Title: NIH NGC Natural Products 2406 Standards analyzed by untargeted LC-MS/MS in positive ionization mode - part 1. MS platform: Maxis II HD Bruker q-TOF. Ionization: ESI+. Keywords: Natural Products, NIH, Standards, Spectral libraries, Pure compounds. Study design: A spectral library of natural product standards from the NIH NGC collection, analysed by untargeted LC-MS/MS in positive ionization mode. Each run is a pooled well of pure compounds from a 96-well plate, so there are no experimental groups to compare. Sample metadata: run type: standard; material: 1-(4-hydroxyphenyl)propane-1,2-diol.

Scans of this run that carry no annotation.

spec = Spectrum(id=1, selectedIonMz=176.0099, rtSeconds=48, Mz=[77.000, 86.005, 86.992, 95.010, 95.999, 104.015, 116.004, 125.012], relInt=[10, 12, 10, 100, 17, 30, 15, 14])

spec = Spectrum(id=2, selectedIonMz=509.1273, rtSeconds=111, Mz=[92.118, 131.063, 152.077, 153.053, 159.974, 167.077, 178.047, 197.058, 205.122, 215.032, 216.033, 240.076, 297.987, 317.088, 318.083, 329.137, 386.261, 419.097, 509.127], relInt=[4, 1, 2, 1, 2, 2, 3, 2, 2, 4, 1, 2, 2, 10, 3, 1, 1, 1, 100])

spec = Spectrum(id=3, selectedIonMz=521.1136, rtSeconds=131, Mz=[123.043, 139.039, 140.044, 147.042, 153.019, 154.019, 161.062, 165.053, 179.064, 207.063, 231.068, 291.086, 292.091], relInt=[38, 100, 6, 16, 42, 7, 6, 15, 6, 14, 6, 70, 23])

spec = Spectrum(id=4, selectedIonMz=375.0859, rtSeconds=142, Mz=[97.966, 123.059, 132.060, 175.109, 199.038, 200.041, 217.001, 217.037, 239.027, 297.083, 352.116], relInt=[6, 14, 9, 5, 100, 10, 9, 18, 8, 13, 8])

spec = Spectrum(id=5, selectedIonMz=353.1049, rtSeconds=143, Mz=[103.053, 105.072, 121.065, 133.064, 177.055, 178.056], relInt=[10, 11, 14, 5, 100, 23])

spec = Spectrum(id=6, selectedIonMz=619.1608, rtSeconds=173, Mz=[306.048, 321.073, 322.076], relInt=[13, 100, 13])

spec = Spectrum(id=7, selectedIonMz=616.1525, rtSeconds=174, Mz=[238.061, 255.063, 266.058, 283.059, 284.065, 299.090, 300.085, 303.045, 312.047, 313.048, 320.057, 321.052, 327.072, 336.076, 341.031, 359.045, 377.053, 378.057, 467.108, 468.111, 605.076], relInt=[5, 21, 9, 56, 19, 29, 5, 4, 57, 5, 9, 17, 26, 5, 4, 21, 55, 10, 100, 14, 5])

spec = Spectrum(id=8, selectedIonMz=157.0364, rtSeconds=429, Mz=[74.937, 79.021, 80.026, 82.009], relInt=[5, 100, 12, 5])
